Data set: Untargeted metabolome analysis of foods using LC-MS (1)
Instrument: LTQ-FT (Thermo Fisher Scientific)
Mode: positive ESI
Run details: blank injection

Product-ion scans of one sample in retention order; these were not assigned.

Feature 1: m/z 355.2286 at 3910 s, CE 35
(151.1095, 3); (194.1282, 2); (201.1733, 7); (206.8310, 2); (227.0535, 3); (253.0786, 6); (267.2988, 4); (273.2585, 2); (281.3088, 3); (296.9838, 2); (313.8510, 80); (323.2356, 3); (331.7013, 9); (337.2637, 100)

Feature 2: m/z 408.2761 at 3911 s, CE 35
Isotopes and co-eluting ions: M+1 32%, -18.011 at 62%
(136.9673, 8); (153.1374, 5); (167.0558, 14); (168.9196, 12); (189.0520, 3); (198.9732, 12); (219.2550, 11); (223.1640, 12); (237.1495, 3); (240.9377, 4); (270.9932, 10); (278.0735, 8); (285.0178, 4); (297.0996, 13); (337.2246, 7); (340.2184, 2); (341.3572, 4); (349.0120, 8); (351.3596, 8); (356.9039, 4); (366.9680, 7); (373.1333, 14); (377.1978, 15); (380.9129, 8); (390.2227, 100); (391.2577, 50)

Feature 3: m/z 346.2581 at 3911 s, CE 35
(115.9514, 19); (153.0430, 16); (181.1355, 11); (184.9199, 22); (197.1279, 24); (200.8212, 14); (233.0850, 29); (239.2888, 40); (240.8747, 17); (256.9293, 17); (260.2512, 16); (264.8758, 23); (266.9320, 11); (269.1447, 14); (275.2187, 59); (284.7659, 10); (288.1577, 10); (288.8318, 10); (300.3490, 22); (303.3618, 24); (305.1022, 13); (310.2434, 99); (311.2920, 44); (315.0421, 61); (323.2606, 15); (327.3909, 38); (328.1879, 100); (329.0930, 20)

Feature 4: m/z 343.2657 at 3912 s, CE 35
(279.1286, 2); (325.3238, 100); (326.2454, 6)

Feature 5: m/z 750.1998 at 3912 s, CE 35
(265.7969, 23); (372.0041, 27); (660.6905, 20); (686.3343, 7); (696.4592, 23); (732.5517, 100)

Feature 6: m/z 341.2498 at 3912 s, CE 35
(134.9519, 2); (172.9494, 2); (217.0456, 3); (299.3653, 2); (305.2933, 3); (323.3314, 100)

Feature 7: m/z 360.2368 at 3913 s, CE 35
(127.1301, 9); (152.9104, 8); (215.1378, 9); (217.1839, 8); (221.0742, 10); (223.2007, 8); (231.2028, 11); (235.0809, 9); (241.0208, 9); (251.2169, 10); (257.1218, 8); (265.2393, 10); (266.3267, 12); (267.3263, 9); (271.3114, 13); (289.3550, 45); (293.1441, 11); (297.2988, 12); (307.3587, 12); (311.1836, 43); (319.1893, 15); (323.6609, 17); (324.9609, 100); (329.0406, 23); (333.1513, 10); (341.4054, 48); (342.3990, 64); (343.1155, 50)

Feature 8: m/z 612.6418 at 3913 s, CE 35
(497.4891, 100); (595.1110, 24); (608.4164, 69)

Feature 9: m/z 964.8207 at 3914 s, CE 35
(544.7218, 20); (785.0381, 57); (929.3936, 100)

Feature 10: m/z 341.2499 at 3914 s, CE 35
(106.8849, 3); (133.0505, 3); (135.0973, 6); (156.8553, 3); (191.2359, 5); (217.2740, 6); (247.1887, 4); (253.2045, 3); (295.1813, 4); (300.2002, 3); (305.2342, 5); (323.2888, 100)

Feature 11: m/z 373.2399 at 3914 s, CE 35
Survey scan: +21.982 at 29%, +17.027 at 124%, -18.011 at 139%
(169.0937, 7); (184.8187, 4); (189.1493, 3); (201.1688, 7); (223.9970, 10); (227.1024, 2); (227.8703, 2); (229.1606, 2); (257.2936, 2); (264.9707, 4); (279.2751, 17); (281.2365, 11); (283.2356, 7); (292.3427, 2); (297.1989, 4); (309.2531, 5); (309.9963, 4); (313.3004, 2); (323.7159, 10); (332.3541, 2); (335.3952, 3); (337.3688, 26); (355.2826, 100); (356.2917, 7)

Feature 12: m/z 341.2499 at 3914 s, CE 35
(201.1081, 6); (255.1992, 3); (307.2999, 5); (325.3890, 100)

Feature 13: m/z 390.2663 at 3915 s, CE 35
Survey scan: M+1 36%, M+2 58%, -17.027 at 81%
(188.0636, 19); (205.0323, 16); (239.2067, 7); (283.3201, 3); (312.9460, 10); (318.1729, 4); (342.8477, 5); (355.2188, 100); (359.3055, 20); (372.9981, 58); (374.9565, 5)

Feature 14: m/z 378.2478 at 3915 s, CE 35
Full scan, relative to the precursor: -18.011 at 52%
(119.1031, 8); (125.1493, 19); (133.0084, 8); (134.9989, 13); (139.0375, 28); (141.0244, 20); (144.0645, 11); (157.1399, 12); (165.1937, 40); (182.9605, 27); (184.8290, 9); (191.0875, 8); (193.1952, 18); (211.1764, 8); (215.0662, 7); (226.2666, 17); (247.2376, 19); (249.2682, 14); (262.0702, 10); (289.2510, 18); (291.8823, 6); (322.1749, 21); (337.0944, 26); (342.9229, 100); (359.0471, 15); (360.2265, 55); (361.0129, 76); (368.8159, 7)

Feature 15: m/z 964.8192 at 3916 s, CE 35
(375.3352, 75); (754.8784, 38); (875.2590, 16); (928.1191, 100)

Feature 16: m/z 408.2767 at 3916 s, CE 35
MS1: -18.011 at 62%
(140.9871, 35); (155.1044, 8); (159.1931, 6); (189.9426, 17); (191.0943, 9); (223.2399, 7); (241.1316, 29); (283.0608, 28); (319.3882, 6); (349.3019, 13); (357.0532, 21); (364.7393, 6); (373.0764, 53); (390.3104, 81); (391.3382, 100)

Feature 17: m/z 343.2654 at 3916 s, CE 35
(237.1273, 4); (307.2051, 7); (325.3405, 100)

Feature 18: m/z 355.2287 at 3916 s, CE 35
(185.1914, 7); (211.1671, 3); (219.1990, 2); (291.0830, 7); (309.2484, 4); (313.7225, 37); (319.3542, 2); (331.8505, 4); (337.1738, 100)

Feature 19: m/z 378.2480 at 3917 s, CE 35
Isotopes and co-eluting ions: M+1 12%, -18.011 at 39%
(110.9921, 12); (113.0992, 5); (124.9136, 6); (138.8788, 3); (143.1278, 3); (145.1154, 8); (148.9868, 19); (153.1194, 4); (165.2135, 5); (183.0159, 2); (193.0757, 26); (196.9880, 9); (216.1195, 3); (220.8983, 29); (234.1611, 4); (249.2475, 4); (267.1572, 4); (271.1881, 9); (273.0991, 8); (282.1777, 3); (289.1648, 12); (304.3642, 10); (311.3117, 5); (318.2689, 14); (342.7817, 99); (360.1799, 100); (361.0903, 57)

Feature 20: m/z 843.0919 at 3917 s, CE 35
(309.1619, 25); (444.4492, 18); (630.1592, 14); (701.8271, 22); (797.0122, 50); (814.8967, 85); (823.8151, 100)

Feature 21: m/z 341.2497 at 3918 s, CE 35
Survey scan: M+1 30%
(135.0969, 5); (199.2339, 2); (238.1005, 2); (288.8235, 2); (300.0107, 2); (305.3091, 3); (310.2810, 3); (319.2728, 4); (323.3017, 100); (324.3458, 7)

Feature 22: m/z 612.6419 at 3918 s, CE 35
(213.0395, 30); (390.1390, 21); (413.1276, 19); (550.4166, 14); (554.7809, 100); (566.8289, 12); (588.5429, 46); (590.6346, 37)

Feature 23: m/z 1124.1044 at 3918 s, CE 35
(596.1892, 6); (767.0303, 36); (880.9696, 14); (892.1835, 18); (1029.6248, 17); (1084.5494, 100); (1101.2388, 62)

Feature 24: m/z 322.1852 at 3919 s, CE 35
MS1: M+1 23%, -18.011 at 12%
(121.0187, 3); (162.8892, 14); (165.9637, 2); (250.1618, 4); (259.9299, 4); (272.9699, 4); (275.8946, 18); (293.9459, 5); (303.9803, 100); (306.1947, 7)

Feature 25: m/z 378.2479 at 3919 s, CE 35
(108.9314, 8); (122.9723, 9); (127.0690, 11); (151.0727, 14); (152.8750, 7); (165.1985, 12); (167.1094, 8); (168.9468, 8); (179.0011, 17); (182.9059, 10); (205.2110, 13); (211.1149, 9); (217.0119, 9); (229.1104, 7); (239.0937, 9); (250.2855, 19); (283.1625, 22); (288.9807, 32); (301.1965, 7); (309.3120, 13); (325.1736, 11); (329.0146, 9); (340.2830, 8); (342.8093, 100); (347.1306, 14); (360.1903, 91); (361.1037, 43); (366.8199, 7)

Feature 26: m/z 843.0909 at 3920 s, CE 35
(712.2373, 33); (751.5958, 25); (781.2164, 83); (812.0326, 17); (824.1237, 50); (834.1735, 100)

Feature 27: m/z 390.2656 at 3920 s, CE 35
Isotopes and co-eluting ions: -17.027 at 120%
(126.9350, 2); (143.0925, 6); (157.1608, 6); (181.0617, 3); (195.0297, 4); (202.9113, 4); (210.9351, 2); (236.1713, 4); (254.7950, 3); (315.0641, 4); (321.1139, 5); (323.2985, 12); (337.0709, 9); (341.3225, 100); (349.2205, 7); (353.7998, 3); (355.2854, 56); (359.4437, 22); (372.0075, 6); (373.0075, 50); (381.4401, 3)

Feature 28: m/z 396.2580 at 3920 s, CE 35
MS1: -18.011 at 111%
(223.1431, 18); (260.2166, 9); (276.1456, 19); (298.2023, 100); (344.2211, 29); (378.3388, 68); (379.2840, 29)

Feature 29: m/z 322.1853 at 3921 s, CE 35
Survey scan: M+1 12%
(110.9825, 5); (112.9120, 12); (168.9910, 16); (197.8948, 11); (208.0735, 3); (248.2517, 8); (272.7442, 10); (280.8377, 9); (285.8065, 8); (291.0344, 16); (304.0257, 100); (305.0120, 4)

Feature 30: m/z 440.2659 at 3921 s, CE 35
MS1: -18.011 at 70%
(157.1286, 7); (209.1680, 12); (223.1479, 4); (224.2266, 9); (239.0466, 7); (243.0693, 6); (268.0407, 4); (274.2234, 4); (279.2098, 11); (295.2642, 5); (297.8654, 5); (304.2100, 5); (315.2373, 6); (351.3867, 5); (353.3354, 27); (365.4246, 4); (373.1031, 7); (380.1262, 8); (387.0543, 5); (394.6743, 11); (396.2543, 4); (398.8370, 24); (400.4822, 10); (403.9593, 26); (404.9194, 44); (422.3248, 100); (423.2066, 20); (423.9756, 16)
